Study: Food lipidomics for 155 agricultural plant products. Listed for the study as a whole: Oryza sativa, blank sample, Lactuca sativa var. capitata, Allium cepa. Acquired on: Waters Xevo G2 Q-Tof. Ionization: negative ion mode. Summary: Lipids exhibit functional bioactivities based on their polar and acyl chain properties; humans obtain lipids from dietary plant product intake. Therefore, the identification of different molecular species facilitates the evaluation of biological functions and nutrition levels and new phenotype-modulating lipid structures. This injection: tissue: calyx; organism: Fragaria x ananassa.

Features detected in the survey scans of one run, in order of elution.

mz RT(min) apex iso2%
780.611 4.95 5.9e2 -
686.527 4.95 4.3e2 -
797.603 4.95 4.2e2 -
802.588 4.95 1.0e2 -
935.515 4.97 3.0e2 -
367.359 4.97 2.8e2 -
654.572 4.97 2.8e2 -
802.546 4.97 2.7e2 -
101.936 4.97 2.6e2 -
137.008 4.97 2.4e2 -
829.575 4.98 4.4e2 -
674.553 4.98 2.8e2 -
195.807 4.98 2.2e2 -
834.612 4.98 5.0e2 -
936.509 4.98 4.2e2 -
879.632 4.98 2.7e2 -
847.607 4.98 2.4e2 -
969.508 4.98 1.6e2 -
685.530 4.99 6.9e2 -
828.586 4.99 5.4e2 -
952.502 4.99 3.4e2 -
844.616 4.99 2.8e2 -
489.463 4.99 6.3e2 -
463.418 4.99 4.8e2 -
728.540 4.99 4.4e2 -
433.435 4.99 3.3e2 -
698.494 4.99 2.7e2 -
847.584 4.99 2.3e2 -
700.496 4.99 1.7e2 -
695.460 5.00 6.6e2 -
596.443 5.00 2.7e2 -
133.014 5.00 2.2e2 -
121.042 5.00 2.2e2 -
798.607 5.00 4.1e2 -
860.621 5.00 2.8e2 -
823.595 5.00 2.6e2 -
841.648 5.00 2.1e2 -
485.288 5.00 1.9e2 -
134.038 5.00 1.8e2 -
517.426 5.01 6.6e2 -
997.705 5.01 6.7e2 -
516.410 5.01 6.6e2 -
845.617 5.01 4.3e2 -
670.452 5.01 4.0e2 -
497.402 5.01 2.9e2 -
462.398 5.01 2.8e2 -
951.516 5.01 2.6e2 -
123.056 5.01 1.6e2 -
461.402 5.01 6.6e2 -
842.630 5.01 5.1e2 -
844.590 5.01 3.3e2 -
633.383 5.01 3.2e2 -
904.669 5.01 2.6e2 -
817.605 5.02 4.4e2 -
144.883 5.02 4.2e2 -
453.436 5.02 3.6e2 -
596.458 5.02 3.5e2 -
322.716 5.02 3.4e2 -
816.609 5.02 5.0e2 -
886.638 5.02 4.6e2 -
829.569 5.02 4.1e2 -
942.651 5.02 4.1e2 -
699.500 5.02 1.9e2 -
127.053 5.02 1.6e2 -
800.550 5.03 4.0e2 -
824.572 5.03 2.3e2 -
917.686 5.03 1.9e2 -
997.512 5.03 1.7e2 -
745.593 5.04 3.6e2 -
926.622 5.04 5.6e2 -
943.671 5.05 2.8e2 -
601.383 5.06 5.5e2 -
683.255 5.06 2.4e2 -
822.528 5.06 2.3e2 -
666.263 5.06 1.8e2 -
539.381 5.09 6.6e2 -
573.429 5.09 4.8e2 -
133.014 5.09 3.2e2 -
969.519 5.10 3.7e2 -
828.567 5.10 3.6e2 -
465.429 5.10 2.1e2 -
1260.731 5.12 1.6e2 -
533.456 5.14 6.8e2 -
322.713 5.14 2.6e2 -
831.591 5.14 1.6e2 -
109.043 5.15 4.5e2 -
824.554 5.15 2.5e2 -
696.461 5.17 3.3e2 -
673.482 5.18 1.3e2 -
197.807 5.19 6.7e2 -
653.588 5.19 4.7e2 -
453.425 5.19 3.8e2 -
142.881 5.19 2.8e2 -
558.229 5.20 3.9e2 -
182.838 5.20 1.7e2 -
930.496 5.23 6.2e2 -
1084.563 5.25 3.6e2 -
1084.408 5.25 2.5e2 -
1395.933 5.25 1.8e2 -
627.542 5.28 5.5e2 -
